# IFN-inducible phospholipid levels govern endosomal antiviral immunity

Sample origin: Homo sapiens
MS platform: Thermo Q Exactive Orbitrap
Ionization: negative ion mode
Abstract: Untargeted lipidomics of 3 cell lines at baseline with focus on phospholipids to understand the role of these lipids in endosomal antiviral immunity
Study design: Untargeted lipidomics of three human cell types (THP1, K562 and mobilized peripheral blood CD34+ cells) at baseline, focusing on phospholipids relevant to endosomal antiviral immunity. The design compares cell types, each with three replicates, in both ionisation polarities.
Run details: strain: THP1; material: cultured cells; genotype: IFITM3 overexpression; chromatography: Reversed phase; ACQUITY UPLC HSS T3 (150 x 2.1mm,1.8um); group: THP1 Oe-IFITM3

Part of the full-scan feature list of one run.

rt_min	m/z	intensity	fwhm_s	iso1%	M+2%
4.87	236.1049	4.3e3	22	-	-
4.89	195.1392	5.7e3	115	-	-
4.90	319.2293	6.9e3	4	-	-
4.90	165.0190	4.8e3	32	-	-
4.90	351.2192	4.3e3	12	-	-
4.91	384.9680	6.6e3	17	-	-
4.92	225.1250	4.5e3	31	-	-
4.94	288.9489	4.7e3	29	-	-
4.94	196.9025	4.1e3	5	-	-
4.95	365.1418	9.2e3	25	-	-
4.95	307.0790	7.6e3	24	-	-
4.95	316.9800	4.9e3	19	-	-
4.95	191.0939	4.5e3	12	-	-
4.95	299.0075	4.3e3	7	-	-
4.96	1265.9837	4.6e3	8	-	-
4.96	217.0763	4.1e3	24	-	-
4.97	397.0796	5.1e3	15	-	-
4.97	317.9780	4.7e3	30	-	-
4.98	150.0667	1.9e4	5	-	-
4.98	179.7159	5.6e3	26	-	-
4.98	223.0205	4.5e3	7	-	-
5.00	358.2072	6.0e3	3	-	-
5.00	371.9500	4.6e3	30	-	-
5.00	221.0825	4.4e3	17	-	-
5.00	208.9404	4.6e3	27	-	-
5.00	309.2813	4.4e3	29	-	-
5.01	224.1410	4.2e3	14	-	-
5.02	150.0668	2.4e4	11	-	-
5.02	277.1855	1.0e4	27	-	-
5.02	299.0823	8.1e3	5	-	-
5.02	355.1132	4.9e3	16	-	-
5.02	236.1049	4.5e3	7	-	-
5.02	197.1297	4.5e3	11	-	-
5.02	169.0617	4.4e3	12	-	-
5.03	398.9835	4.7e3	9	-	-
5.03	154.0981	4.2e3	13	-	-
5.04	194.0824	1.5e4	4	-	-
5.04	171.0273	4.3e3	24	-	-
5.04	222.1254	4.3e3	16	-	-
5.04	221.1552	4.1e3	11	-	-
5.05	382.1322	2.2e4	16	20	-
5.05	299.1602	1.9e4	25	-	-
5.05	321.1755	1.5e4	5	-	-
5.05	297.1717	7.6e3	15	-	-
5.05	192.1144	6.8e3	16	-	-
5.05	205.1098	6.1e3	17	-	-
5.06	445.2016	3.6e4	3	23	-
5.06	448.1760	1.4e4	4	-	-
5.06	421.1570	9.2e3	4	-	-
5.06	282.9589	6.5e3	36	-	-
5.08	197.1548	6.8e4	5	13	-
5.08	431.1851	1.9e4	4	-	-
5.08	617.2763	1.1e4	4	-	-
5.08	319.2292	7.3e3	5	-	-
5.08	284.9917	6.4e3	31	-	-
5.09	317.2136	4.5e3	12	-	-
5.10	249.0786	4.4e3	6	-	-
5.11	359.2932	7.4e3	7	-	-
5.11	255.2473	6.2e3	4	-	-
5.12	265.2184	4.1e3	25	-	-
5.13	451.3085	4.6e3	4	-	-
5.14	223.0205	4.6e3	22	-	-
5.14	355.2507	4.5e3	20	-	-
5.17	284.2245	6.4e3	3	-	-
5.18	269.0141	5.2e3	99	-	-
5.18	157.0510	4.7e3	46	-	-
5.18	223.1459	4.3e3	3	-	-
5.18	248.1414	4.1e3	19	-	-
5.22	305.0245	4.4e3	32	-	-
5.22	157.0979	4.1e3	7	-	-
5.23	1165.9906	4.6e3	6	-	-
5.24	206.0938	4.6e3	29	-	-
5.24	311.1366	4.5e3	10	-	-
5.25	255.2466	5.2e3	16	-	-
5.26	150.0667	1.7e4	2	-	-
5.26	171.9575	5.6e3	51	-	-
5.27	295.2292	2.9e4	8	21	-
5.27	275.1700	1.2e4	4	-	-
5.27	293.2137	7.5e3	19	-	-
5.27	569.3203	7.1e3	3	-	-
5.27	202.0298	4.7e3	5	-	-
5.27	172.0977	4.4e3	30	-	-
5.28	192.1144	4.7e3	37	-	-
5.28	255.2228	4.5e3	28	-	-
5.30	452.9559	4.5e3	4	-	-
5.30	238.9489	4.2e3	30	-	-
5.30	295.1386	4.2e3	13	-	-
5.31	283.0300	4.2e3	25	-	-
5.32	324.1735	7.9e3	27	-	-
5.35	337.2072	1.7e4	3	-	-
5.35	502.1403	4.8e3	4	-	-
5.37	298.2401	8.8e3	3	-	-
5.38	394.1532	1.0e4	4	-	-
5.39	323.1699	3.9e4	28	-	-
5.39	385.1731	4.9e3	7	-	-
5.40	150.0668	1.7e4	10	-	-
5.40	342.1300	4.8e3	53	-	-
5.40	327.2558	4.7e3	25	-	-
5.40	198.9055	4.1e3	31	-	-
5.41	501.1367	8.9e3	9	-	-
5.41	403.1295	4.5e3	16	-	-
5.41	268.2374	4.4e3	11	-	-
5.41	210.9317	4.1e3	43	-	-
5.42	279.1648	7.4e4	4	14	6
5.42	272.2325	7.8e3	5	-	-
5.43	257.2133	8.7e3	23	-	-
5.43	208.9403	4.1e3	17	-	-
5.45	370.9521	4.9e3	37	-	-
5.45	211.8505	4.9e3	24	-	-
5.45	297.2083	4.1e3	17	-	-
5.46	192.8565	4.3e3	5	-	-
5.47	311.1361	5.1e3	31	-	-
5.47	240.9097	5.1e3	12	-	-
5.47	186.1217	4.4e3	40	-	-
5.47	165.0190	4.3e3	12	-	-
5.47	209.8230	4.1e3	10	-	-
5.48	384.9681	5.0e3	62	-	-
5.48	237.9755	4.9e3	6	-	-
5.48	317.9781	4.2e3	23	-	-
5.48	256.2009	4.2e3	44	-	-
5.49	181.8571	4.5e3	5	-	-
5.49	325.3125	4.3e3	25	-	-
5.50	311.1852	2.1e4	15	23	-
5.50	487.1327	7.4e3	16	-	-
5.50	255.2477	6.4e3	15	-	-
5.50	184.8586	5.1e3	12	-	-
5.50	311.1994	5.0e3	13	-	-
5.50	276.9931	4.8e3	14	-	-
5.50	455.1443	4.4e3	10	-	-
5.50	168.8360	4.2e3	7	-	-
5.52	380.1609	1.0e4	13	-	-
5.52	488.1311	8.1e3	16	-	-
5.52	1380.9950	4.8e3	5	-	-
5.52	160.9119	4.7e3	15	-	-
5.52	217.8788	4.2e3	21	-	-
5.52	433.1659	4.1e3	6	-	-
5.52	394.2130	4.1e3	5	-	-
5.53	311.1888	2.8e4	17	17	-
5.53	394.1768	1.0e4	15	-	-
5.53	619.2916	9.6e3	3	-	-
5.53	645.3292	8.2e3	11	-	-
5.53	409.1475	7.5e3	12	-	-
5.53	311.1402	6.0e3	17	-	-
5.53	393.2969	4.8e3	28	-	-
5.53	315.1719	4.3e3	9	-	-
5.54	396.1477	7.5e4	17	19	-
5.54	228.1692	4.8e3	13	-	-
5.54	240.9694	4.5e3	21	-	-
5.54	509.1499	4.3e3	11	-	-
5.55	379.1577	3.8e4	17	-	-
5.55	451.0884	1.1e4	17	-	-
5.55	321.2117	6.6e3	3	-	-
5.55	623.3471	5.5e3	13	-	-
5.55	395.1316	5.1e3	8	-	-
5.55	195.1140	4.6e3	32	-	-
5.55	198.8646	4.4e3	33	-	-
5.55	409.2468	4.4e3	17	-	-
5.55	193.0984	4.1e3	8	-	-
5.55	202.9399	4.1e3	15	-	-
5.56	393.1735	4.7e4	19	-	-
5.56	461.1604	6.4e3	16	-	-
5.56	569.1362	6.2e3	19	-	-
5.56	469.1595	6.0e3	17	-	-
5.56	321.2448	4.9e3	13	-	-
5.56	245.8956	4.4e3	13	-	-
5.57	313.1761	7.7e4	18	9	-
5.57	314.1693	3.5e4	17	-	-
5.57	162.0346	2.3e4	18	-	-
5.57	183.0115	2.3e4	16	-	-
5.57	411.0956	1.8e4	16	26	-
5.57	291.2012	7.4e3	17	-	-
5.57	431.1292	7.0e3	19	-	-
5.57	646.3320	5.1e3	9	-	-
5.57	473.1169	4.3e3	9	-	-
5.58	194.0824	1.4e4	7	-	-
5.58	369.1286	1.4e4	18	-	-
5.58	255.2476	6.6e3	5	-	-
5.58	474.1152	6.2e3	14	-	-
5.58	371.1256	5.0e3	19	-	-
5.58	311.7412	4.7e3	4	-	-
5.58	570.1349	4.4e3	13	-	-
5.58	178.8802	4.2e3	4	-	-
5.59	393.2098	1.1e4	16	-	-
5.59	395.1527	5.4e3	8	-	-
5.59	293.2135	5.1e3	5	-	-
5.59	453.1820	4.5e3	16	-	-
5.61	475.1769	8.3e3	15	-	-
5.61	385.9659	5.0e3	45	-	-
5.61	299.0075	4.9e3	10	-	-
5.61	197.0206	4.7e3	48	-	-
5.61	212.9110	4.6e3	23	-	-
5.61	184.0979	4.1e3	7	-	-
5.62	150.0667	1.6e4	4	-	-
5.62	568.2705	5.2e3	4	-	-
5.63	194.8834	4.9e3	94	-	-
5.63	211.0634	4.5e3	26	-	-
5.63	283.0297	4.2e3	6	-	-
5.64	509.2986	6.3e3	7	-	-
5.64	291.0087	5.9e3	5	-	-
5.64	299.1600	4.4e3	28	-	-
